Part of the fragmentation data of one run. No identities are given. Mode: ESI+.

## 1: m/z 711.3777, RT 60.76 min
- large, > 33 %: 337.2890, 694.2863
- medium, 8–33 %: 319.3541, 339.9603, 666.4437, 693.1608
- small, ≤ 8 %: 665.4747

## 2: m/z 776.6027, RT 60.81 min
- large, > 33 %: 184.0727, 385.2728, 635.5865, 652.5980
- medium, 8–33 %: 392.2919, 633.5851, 634.5895, 733.5143
- small, ≤ 8 %: 95.0853, 119.0864, 134.8567, 164.0072, 185.0780, 195.1012, 279.8158, 294.3180, 435.1467, 463.2079, 464.2068, 537.8749, 659.3688, 724.6058

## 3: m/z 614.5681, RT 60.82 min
- large, > 33 %: 250.2521, 262.2522, 614.5632
- medium, 8–33 %: 264.2672, 265.2709, 280.2623
- small, ≤ 8 %: 95.0853, 109.1002, 238.2505, 266.2839, 268.2629, 385.0821, 452.6921

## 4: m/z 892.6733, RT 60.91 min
- large, > 33 %: 183.9483
- medium, 8–33 %: 832.5505, 833.5780
- small, ≤ 8 %: 526.3735, 606.5437, 707.5282, 874.4448

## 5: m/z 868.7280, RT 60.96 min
- large, > 33 %: 792.6934, 810.7166
- medium, 8–33 %: 184.0000, 630.6454
- small, ≤ 8 %: 648.5779, 832.6914, 834.8463

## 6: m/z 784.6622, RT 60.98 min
- large, > 33 %: 184.0727
- medium, 8–33 %: 146.9818, 185.0744, 264.2671, 265.2717, 472.0709
- small, ≤ 8 %: 109.0779, 174.0725, 181.8714, 183.0105, 217.0004, 262.0382, 358.3635, 428.0698, 437.1493, 556.5280

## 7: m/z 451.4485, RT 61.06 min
- large, > 33 %: 397.4061
- medium, 8–33 %: 377.4178, 451.4501
- small, ≤ 8 %: 185.1957, 209.2330, 379.3385

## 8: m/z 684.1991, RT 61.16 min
- large, > 33 %: 221.0838, 341.0170, 355.0693, 359.0277, 429.0879
- medium, 8–33 %: 149.0446, 225.0424, 239.0943, 281.0505, 285.0090, 299.0611, 400.9839
- small, ≤ 8 %: 167.0550, 223.0630, 266.9984, 295.1023, 418.9942, 475.0022

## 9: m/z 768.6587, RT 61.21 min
- large, > 33 %: 264.2679, 265.2712
- medium, 8–33 %: 252.2678, 253.2713, 266.2742, 282.2784, 283.2816
- small, ≤ 8 %: 284.2849, 588.5978, 590.6129, 606.6076

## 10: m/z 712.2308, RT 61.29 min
- large, > 33 %: 294.2693, 695.4259
- medium, 8–33 %: 237.0716, 299.2326, 304.1657, 326.2206, 424.3644, 429.2103, 430.2754, 447.3980, 451.6677, 489.4238, 522.2767, 576.4486, 613.0868, 614.6199, 624.8703, 625.6625, 640.3647, 651.6902, 667.8922, 696.0858

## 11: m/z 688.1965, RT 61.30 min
- large, > 33 %: 149.0446, 221.0835, 223.0800, 343.0147, 357.0669, 359.0616, 360.0285, 361.0252, 362.0253, 363.0235, 431.0857
- medium, 8–33 %: 151.0411, 225.0432, 227.0384, 287.0054, 341.0160, 342.0174, 344.0148, 345.0145, 355.0671, 358.0668, 433.0837

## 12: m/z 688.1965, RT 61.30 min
- large, > 33 %: 605.2526, 669.7324
- medium, 8–33 %: 401.0275, 521.3872, 590.6966, 606.3887

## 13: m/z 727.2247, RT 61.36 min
- large, > 33 %: 294.3404, 429.3487, 508.6069, 628.6833
- medium, 8–33 %: 221.8592, 265.3248, 280.2513, 292.2375, 430.4240, 441.4209, 503.3461, 547.4922, 565.8525, 603.4299, 629.6910, 633.3115, 699.6969, 709.9791
- small, ≤ 8 %: 295.0199, 335.7604, 549.6610, 658.3228

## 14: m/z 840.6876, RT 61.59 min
- large, > 33 %: 184.0728, 207.9971, 655.5666
- medium, 8–33 %: 98.8919, 126.0720, 159.1629, 162.8488, 249.0347, 274.8256, 299.2416, 349.2498, 357.8190, 392.9585, 536.7380, 575.6656, 584.0347, 596.2628, 647.4259, 742.5642

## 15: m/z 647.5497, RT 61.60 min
- large, > 33 %: 287.1666, 288.2419, 341.2466, 342.3308, 629.5437
- medium, 8–33 %: 189.1738, 269.2144, 270.1895, 271.2227, 289.2074, 343.2543, 361.2343, 362.2660, 363.2139, 630.7938
- small, ≤ 8 %: 175.1641, 204.1817, 205.0440, 501.4113, 535.3466, 555.6978, 591.4406

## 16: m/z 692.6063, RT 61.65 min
- large, > 33 %: 674.6707
- small, ≤ 8 %: 335.2857, 614.5792, 629.6345, 647.7842, 675.5611

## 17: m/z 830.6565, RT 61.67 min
- large, > 33 %: 787.7355
- medium, 8–33 %: 184.0409, 238.1157, 414.2358, 689.7201, 707.6943, 771.5608, 812.6311
- small, ≤ 8 %: 301.3072, 519.2955, 538.1826, 562.4727, 566.6908, 645.7863, 802.4572

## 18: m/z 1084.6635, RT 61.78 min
- large, > 33 %: 1011.6266, 1066.9987, 1067.7103
- medium, 8–33 %: 403.0578, 438.1470, 445.2507, 457.2338, 478.3612, 483.2493, 494.2972, 507.3282, 627.2967, 650.4034, 686.5416, 700.6345, 735.5256, 748.7079, 758.6040, 837.6798, 852.2830, 987.7410, 1057.0723

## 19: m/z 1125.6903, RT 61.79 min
- large, > 33 %: 955.4834, 1011.5398, 1067.7356
- medium, 8–33 %: 899.4821
- small, ≤ 8 %: 475.2922, 843.9191, 891.1504, 956.0963

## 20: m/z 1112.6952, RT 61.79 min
- large, > 33 %: 787.3295, 843.3903, 899.4531
- medium, 8–33 %: 731.2663, 955.5156
- small, ≤ 8 %: 675.2020

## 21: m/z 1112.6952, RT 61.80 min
- large, > 33 %: 955.5343, 1011.6079, 1067.6115
- small, ≤ 8 %: 899.4952, 1068.3973

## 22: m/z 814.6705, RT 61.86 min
- large, > 33 %: 652.6974
- medium, 8–33 %: 184.0750, 629.6223, 650.9962, 651.7487, 673.6364, 771.4824, 796.6871
- small, ≤ 8 %: 691.6454, 716.5221, 727.4303, 805.7682

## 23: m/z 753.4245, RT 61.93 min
- large, > 33 %: 734.4907, 736.5978
- medium, 8–33 %: 414.3026, 441.4441, 601.7596, 655.8284, 695.4340, 709.6288, 711.7595, 716.5724, 738.1385
- small, ≤ 8 %: 181.1296, 298.2772, 312.2513, 342.2750, 392.2727, 473.3965, 510.3474, 554.5006, 613.3661, 654.4999, 656.6495

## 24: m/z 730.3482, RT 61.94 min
- large, > 33 %: 392.2657
- medium, 8–33 %: 339.2462, 364.2366, 712.5764
- small, ≤ 8 %: 367.3072, 390.3041, 711.8348

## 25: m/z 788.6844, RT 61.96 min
- large, > 33 %: 184.0408, 732.4053
- medium, 8–33 %: 626.7285, 647.6705, 676.3143, 690.4725, 731.5608
- small, ≤ 8 %: 186.0348, 241.0287, 267.3185, 504.4503, 522.4362, 677.4434, 692.0112, 709.5111, 770.3961

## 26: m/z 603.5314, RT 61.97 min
- large, > 33 %: 263.2824, 264.2332, 265.2876, 319.2348, 341.2868, 529.4579, 585.5367
- medium, 8–33 %: 135.0602, 191.0460, 262.2151, 301.2703, 321.2795, 323.3076, 347.1946, 363.3401, 547.7856, 586.5837
- small, ≤ 8 %: 163.1211, 247.1095, 281.2029, 302.6865, 573.7815

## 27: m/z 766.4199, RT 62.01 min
- large, > 33 %: 264.2677
- medium, 8–33 %: 164.0074, 184.0727, 252.2681, 339.2876, 625.5149, 668.4720
- small, ≤ 8 %: 91.0539, 95.0852, 120.9656, 146.9814, 282.2774, 327.1734, 586.5913

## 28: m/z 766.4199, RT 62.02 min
- large, > 33 %: 619.6577, 620.7105, 640.7670, 641.6782, 642.7808, 668.6012, 723.7397
- medium, 8–33 %: 340.2248, 354.8444, 408.4260, 437.2388, 495.6567, 503.2164, 514.3013, 544.6959, 586.7145, 603.6104, 621.7128, 687.5101, 721.1375, 739.4011, 748.3961

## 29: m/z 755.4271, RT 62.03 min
- large, > 33 %: 696.6581, 697.5513, 736.6814, 737.7643, 738.5549
- medium, 8–33 %: 388.2723, 573.6647, 575.6981, 614.7580, 691.6831, 694.7063, 695.7063, 711.5858, 712.6765
- small, ≤ 8 %: 361.4155, 442.1308, 485.2312, 496.7625, 562.4213, 666.7980, 667.6968, 710.7234

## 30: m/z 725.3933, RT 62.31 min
- large, > 33 %: 351.4089, 708.2736
- medium, 8–33 %: 333.2632, 339.9632, 627.6176
- small, ≤ 8 %: 364.3032

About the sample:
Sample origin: Mus musculus
MS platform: LTQ Orbitrap Velos
Run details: material: brain cortex; method: LC-MS/MS lipidomics, positive mode, C18 150 mm; treatment: wild-type West Nile virus; extract: MPLEx chloroform/methanol, lipid phase; strain: C57BL/6J; time: 4 days
Title: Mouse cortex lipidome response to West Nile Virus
